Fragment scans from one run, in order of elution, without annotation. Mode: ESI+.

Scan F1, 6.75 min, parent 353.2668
353.2651(100), 239.0531(11), 331.2946(9), 197.7648(9), 293.1865(8), 320.9161(7),
351.1674(7), 292.9606(7), 313.1573(7), 329.0773(6), 117.0715(6), 270.1402(6),
309.2104(6), 159.0669(6), 195.0968(6), 267.0942(6), 234.8432(5), 246.2291(5),
271.1323(5), 328.2018(5), 332.2160(5), 329.1606(5), 138.9884(4), 209.0350(4),
313.2838(4), 333.2978(4), 351.2676(4), 186.0258(4), 331.1605(4), 161.9676(4),
286.1346(4), 200.0284(3), 277.8843(3), 349.3138(3), 351.1210(3)

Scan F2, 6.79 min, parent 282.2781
282.2761(100), 265.2491(23), 259.9062(15), 239.1533(13), 107.1044(13), 120.0823(11),
216.9058(10), 267.1035(9), 95.0876(8), 198.1841(8), 260.1250(8), 226.9565(8),
109.0997(8), 198.2150(8), 215.9220(8), 226.2173(8), 163.1423(7), 93.0709(7),
127.1073(7), 116.9710(6), 240.2375(6), 85.1009(6), 114.0873(5), 133.0637(5),
223.1890(5)

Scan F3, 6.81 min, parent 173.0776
173.0783(100), 163.9691(17), 140.9368(16), 131.9290(15), 148.9757(12), 167.9433(12),
158.0667(10), 102.9479(5)

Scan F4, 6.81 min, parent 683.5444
353.2655(100), 351.2288(19), 354.2696(14), 355.2810(7), 523.7689(6), 243.1579(6),
533.0550(6), 657.4736(5), 497.4288(5), 518.9338(5), 395.3162(4), 401.3041(4),
244.0845(4), 356.2776(4), 368.2049(4), 481.3654(4), 485.2094(4), 638.9767(4),
681.8822(4), 164.0074(4), 679.4705(4), 329.1152(4), 429.2335(4), 236.0892(3),
383.1563(3), 597.9554(3), 659.0778(3), 236.7333(3), 354.0870(3), 381.1645(3),
645.4088(3), 186.0763(3), 594.1879(3), 623.4458(3), 226.9688(3), 496.3863(3)

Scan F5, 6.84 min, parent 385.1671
383.1653(100), 385.1634(96), 198.9942(34), 205.0257(30), 246.0572(30), 156.9920(28),
189.0086(25), 191.0025(25), 217.0110(24), 142.9967(22), 229.0279(22), 208.9904(22),
153.9923(20), 254.0382(20), 207.0265(19), 186.9897(18), 213.0199(18), 201.0027(16),
169.0217(16), 177.0154(16), 209.0082(16), 214.0225(15), 174.9908(15), 192.0370(15),
211.0630(15), 215.0238(15), 265.0565(15), 282.2097(15), 304.0961(14), 144.9906(14),
169.0003(14), 203.0411(14), 235.0254(14), 239.0279(14), 278.0755(14), 219.0160(13)

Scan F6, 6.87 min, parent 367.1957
367.1928(100), 365.1409(15), 210.0483(10), 91.0544(10), 311.1266(9), 329.2361(7),
273.1566(7), 279.1242(5), 137.0514(5), 289.1099(5), 247.0991(4), 295.1071(4),
365.1887(4), 171.1076(4), 196.0409(4), 255.1417(4), 201.0360(4), 271.0901(4),
211.1489(3), 258.0912(3), 173.0525(2)

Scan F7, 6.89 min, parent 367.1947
367.1966(100), 365.1312(14), 298.0296(10), 158.0934(10), 133.1015(9), 314.2031(9),
233.0692(8), 365.2709(8), 347.8961(8), 91.0531(7), 215.1765(7), 312.7983(7),
330.0728(7), 181.0528(7), 264.9760(7), 352.1738(6), 193.1198(6), 211.0632(6),
286.8256(6), 275.1756(5), 365.1871(5), 188.0340(4), 159.0051(4)

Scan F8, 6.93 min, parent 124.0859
124.0867(100), 119.0180(7), 116.9736(4)

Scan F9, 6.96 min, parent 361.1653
361.1634(100), 359.1688(65), 166.9999(34), 264.0627(28), 165.0015(25), 169.0109(25),
181.0167(24), 217.0164(21), 140.9823(21), 209.0497(21), 189.0034(20), 155.9982(20),
190.9983(18), 179.0088(17), 239.0527(17), 343.1930(17), 193.0230(15), 221.0527(14),
276.8498(14), 154.9996(14), 251.0326(13), 278.0546(13), 154.9866(13), 182.9967(12),
236.0420(12), 243.0316(12), 209.0787(12), 231.0253(12), 183.0323(11), 197.0118(11),
215.0152(11), 291.0876(11), 335.8268(11), 213.0336(11), 262.0980(11), 110.9730(10)

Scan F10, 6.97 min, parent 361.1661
361.1673(100), 359.1641(71), 229.0370(40), 164.9967(37), 265.0746(29), 176.9925(29),
185.0056(29), 227.0376(26), 209.0067(25), 231.0277(25), 140.9831(24), 213.0144(24),
169.0158(22), 223.0289(21), 171.0140(21), 249.0381(20), 193.0283(19), 188.9985(18),
193.0045(18), 182.9934(16), 214.9785(16), 243.8593(16), 247.0684(16), 341.1720(16),
143.0281(16), 173.0119(16), 192.0224(16), 209.0703(15), 236.0319(15), 165.0260(14),
178.9960(14), 219.1156(14), 174.9898(13), 207.0264(13), 211.0199(13), 343.2137(13)

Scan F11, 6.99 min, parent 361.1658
361.1678(100), 178.9976(23), 189.0012(23), 174.9895(22), 140.9847(21), 203.0089(21),
191.0138(19), 130.9999(15), 201.0228(15), 209.0058(15), 241.0365(15), 223.0222(14),
227.0284(14), 235.0271(14), 359.1696(14), 183.0290(14), 171.0223(13), 176.9950(13),
154.9984(13), 158.9979(13), 185.0077(13), 205.0177(13), 213.0265(12), 229.0358(12),
224.0278(11), 228.9955(11), 359.1342(11), 154.9762(11), 291.1014(11), 142.9797(10),
211.0230(10), 132.9999(10), 148.9993(9), 200.0352(9), 202.0113(9), 300.9550(9)

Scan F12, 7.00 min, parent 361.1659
361.1678(100), 189.0027(35), 359.1617(33), 229.0355(30), 171.0078(30), 213.0037(26),
157.0120(23), 235.0934(22), 131.0009(21), 265.0743(21), 176.9976(21), 201.0016(18),
225.0346(18), 183.0306(18), 247.0955(18), 194.9948(18), 153.0206(17), 143.0002(16),
209.0038(16), 251.0334(16), 167.0394(15), 144.9934(15), 169.0169(14), 179.0005(14),
184.9880(13), 215.0180(13), 219.0294(11), 229.0048(11), 351.2218(11), 150.9808(11),
186.9435(11), 173.0485(10), 211.0349(10), 237.0421(10), 139.0020(9), 166.9963(9)

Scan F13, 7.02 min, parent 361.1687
359.1678(100), 153.9914(59), 193.1290(58), 179.0048(56), 209.0077(48), 237.0327(46),
155.0017(43), 343.1900(41), 164.9959(38), 204.0126(37), 229.0412(36), 297.2199(36),
263.0471(35), 271.2404(35), 326.0972(35), 338.9907(35), 80.9472(34), 199.0237(33),
353.8685(33), 243.0335(32), 313.0804(31), 142.9790(30), 166.9881(30), 225.0372(30),
225.8884(30), 179.0244(29), 207.0679(29), 249.1162(29), 251.0691(29), 267.2491(29),
342.2107(29), 151.0707(28), 345.2923(28), 175.0580(27), 176.1499(27), 190.8967(27)

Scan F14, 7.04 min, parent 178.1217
178.1241(100), 153.9298(11), 119.0484(10), 133.9866(8), 91.0508(8), 97.9698(8),
112.9052(8), 121.0644(7), 155.9336(6), 154.9407(5)

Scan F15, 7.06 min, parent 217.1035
217.1041(100), 149.0108(12), 151.9464(12), 136.9825(11), 211.0211(8), 194.9635(5)

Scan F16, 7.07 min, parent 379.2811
379.2767(100), 337.1959(22), 338.9893(20), 164.9981(17), 151.9955(16), 224.0372(16),
103.0750(16), 322.1357(16), 307.1136(14), 308.6717(14), 202.1471(13), 266.2575(13),
322.2358(13), 250.8830(12), 172.1191(11), 312.7617(11), 377.0484(11), 187.0258(11),
200.9896(11), 221.0755(10), 275.1443(9), 319.1985(9), 228.0731(9), 277.1542(9),
342.0780(9), 153.0200(8), 167.0278(8), 182.7916(8), 173.9579(8), 363.3205(8),
295.0981(6), 227.0406(5)

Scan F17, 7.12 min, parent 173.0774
173.0774(100), 153.9559(26), 128.1065(10), 155.0433(10), 149.9445(9), 167.0152(9),
116.9294(9), 155.9750(8), 95.9399(8), 124.0809(8), 87.0461(7), 131.9321(6),
133.9153(5)

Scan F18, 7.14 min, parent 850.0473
807.9999(100), 850.0468(36), 809.0103(10), 695.9805(8), 494.9987(8), 736.8059(8),
675.9780(7), 388.1521(6), 375.9764(6), 806.0859(6), 576.0883(6), 380.6584(5),
543.9694(5), 244.9141(5), 579.8909(5), 848.5007(5), 564.8790(5), 677.3045(5),
718.9917(5), 628.2762(5), 318.3143(5), 492.3203(5), 583.9863(5), 648.3530(5),
749.7486(5), 788.6048(5), 829.9709(5), 432.9317(4), 544.9363(4), 718.7474(4),
243.2317(4), 293.0972(4), 431.1850(4), 520.1880(4), 761.0494(4), 761.5061(4)

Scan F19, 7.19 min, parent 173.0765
173.0783(100), 154.9658(15), 142.9666(10), 153.9374(10), 116.9007(10), 85.9442(9),
129.0660(9), 131.9312(8), 148.9436(7), 109.9714(7)

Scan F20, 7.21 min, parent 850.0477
807.9925(100), 850.0479(55), 809.0023(24), 675.9674(22), 306.2738(15), 846.2986(14),
247.0002(13), 231.0425(13), 184.0755(13), 429.9590(13), 473.9031(12), 496.7692(12),
339.9380(12), 795.7349(12), 451.9501(11), 793.3257(11), 269.0776(11), 742.7509(11),
518.1716(10), 808.1508(10), 82.9435(10), 775.7242(10), 489.7612(9), 665.2283(9),
695.9861(9), 245.9362(9), 561.9717(9), 635.9623(9), 847.7425(9), 160.9765(8),
328.7733(8), 404.9215(8), 543.9508(8), 697.5021(8), 391.2568(8), 406.1547(8)

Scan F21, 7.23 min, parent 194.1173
194.1208(100), 131.0844(24), 107.0481(14), 150.0598(12), 171.9915(10), 148.0821(9),
133.0874(8), 178.9913(7), 99.9230(7), 175.0849(6)

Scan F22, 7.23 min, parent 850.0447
807.9977(100), 808.9986(20), 431.9475(9), 612.2511(8), 675.9623(8), 308.9150(7),
785.2753(7), 359.9453(6), 647.2925(6), 472.9483(6), 591.6327(6), 184.0682(5),
755.5430(5), 283.2749(5), 340.9242(5), 357.9443(5), 391.9356(5), 513.0026(5),
258.9616(4), 299.2613(4), 319.9323(4), 478.4203(4), 810.0033(4), 254.1023(4),
513.8145(4), 623.3097(4), 671.5123(4), 761.0195(4), 214.8804(4), 317.9463(4),
503.9434(4), 666.6861(4), 738.8416(4), 563.9861(4), 720.4753(4), 727.6055(4)

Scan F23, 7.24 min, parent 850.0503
807.9999(100), 850.0497(16), 808.9987(12), 563.9545(8), 675.9722(8), 676.9863(7),
831.8907(6), 212.9230(6), 299.9285(5), 319.9050(5), 510.0838(5), 319.9276(5),
807.7365(5), 829.1321(5), 189.1234(5), 426.2861(5), 225.1608(5), 262.1779(5),
431.9482(5), 312.1502(4), 429.9686(4), 511.3569(4), 817.9781(4), 556.1282(4),
628.5269(4), 846.5203(4), 233.9774(4), 300.2597(4), 369.1970(4), 433.9325(4),
628.0019(4), 695.9697(4), 268.8224(4), 318.0038(4), 358.9256(4), 439.9438(4)

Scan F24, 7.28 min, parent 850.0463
807.9934(100), 850.0541(33), 809.0071(30), 425.2962(22), 695.9872(17), 583.9741(14),
264.2719(13), 675.9802(13), 676.9839(13), 194.0023(13), 330.1750(12), 132.9877(12),
339.9206(12), 81.0339(11), 444.2478(11), 384.9834(11), 496.2032(11), 722.5441(11),
651.5250(11), 247.9276(10), 440.3294(10), 774.3688(10), 787.4497(10), 284.0027(10),
495.8290(9), 348.9776(9), 389.8090(9), 399.0156(9), 167.9382(8), 245.9302(8),
430.8834(8), 806.0067(8), 340.9209(8), 433.9536(8), 523.9528(8), 225.0057(8)

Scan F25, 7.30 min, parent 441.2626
441.2604(100), 83.0132(11), 179.1438(10), 393.9474(10), 349.2337(8), 398.1511(8),
279.0332(7), 281.0176(7), 194.9724(7), 283.1568(7), 330.8747(7), 419.8764(7),
414.2532(7), 184.9525(6), 253.1896(6), 416.8333(6), 351.8367(6), 205.9304(6),
307.9733(6), 85.0865(5), 264.2597(5), 382.3419(5), 201.1594(4), 353.2813(4)

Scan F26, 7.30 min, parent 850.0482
807.9959(100), 850.0445(39), 809.0121(24), 675.9807(16), 425.2902(10), 807.2367(10),
216.0893(10), 769.8723(9), 104.1047(9), 810.5530(9), 587.4981(8), 226.9980(8),
449.9559(8), 652.6644(8), 665.1417(7), 682.1047(7), 846.7077(7), 451.9467(7),
288.0041(7), 299.9221(7), 560.6149(7), 677.9872(7), 728.0758(7), 394.7253(7),
648.6320(7), 807.8174(7), 180.0679(6), 223.0618(6), 807.9316(6), 352.9024(6),
586.5044(6), 844.0746(6), 175.0706(6), 320.9221(6), 544.9718(6), 644.1069(6)

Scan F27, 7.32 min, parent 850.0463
808.0004(100), 850.0455(54), 675.9676(30), 809.0051(21), 543.9753(13), 184.0774(11),
143.0798(10), 248.9083(9), 655.6382(9), 447.2356(8), 503.1993(8), 742.5151(8),
832.8170(8), 451.7503(7), 262.8857(7), 443.2572(7), 642.5336(7), 746.9213(7),
210.9043(7), 551.1047(7), 564.1012(7), 659.2708(7), 771.0781(7), 260.0287(7),
532.1573(7), 547.4861(7), 549.9976(7), 846.3776(7), 273.7918(6), 412.9139(6),
552.0062(6), 793.0592(6), 583.9604(6), 732.7440(6), 812.8488(6), 681.1812(5)

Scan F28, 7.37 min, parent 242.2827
242.2826(100), 209.0245(12), 116.9768(10), 173.8645(9), 125.0240(8), 175.9413(8),
195.9604(7), 200.9656(7), 179.9827(7), 177.9543(6), 218.9721(4)

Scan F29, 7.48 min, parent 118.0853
118.0855(100), 94.9409(16), 115.9603(4)

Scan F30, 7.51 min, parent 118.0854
118.0846(100), 85.9446(8)

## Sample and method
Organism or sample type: Mus musculus
Mass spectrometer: Bruker impact HD (Q-TOF)
Study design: Metabolomics of maternal and fetal tissues and biofluids in a mouse maternal immune stimulation (MIA) model at embryonic day 17.5. Dams were injected with saline or poly(I:C), and many organs were sampled to study the fetomaternal metabolome and the microbiome's role.
Preparation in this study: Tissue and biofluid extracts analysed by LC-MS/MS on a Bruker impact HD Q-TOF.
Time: embryonic day 17.5
Data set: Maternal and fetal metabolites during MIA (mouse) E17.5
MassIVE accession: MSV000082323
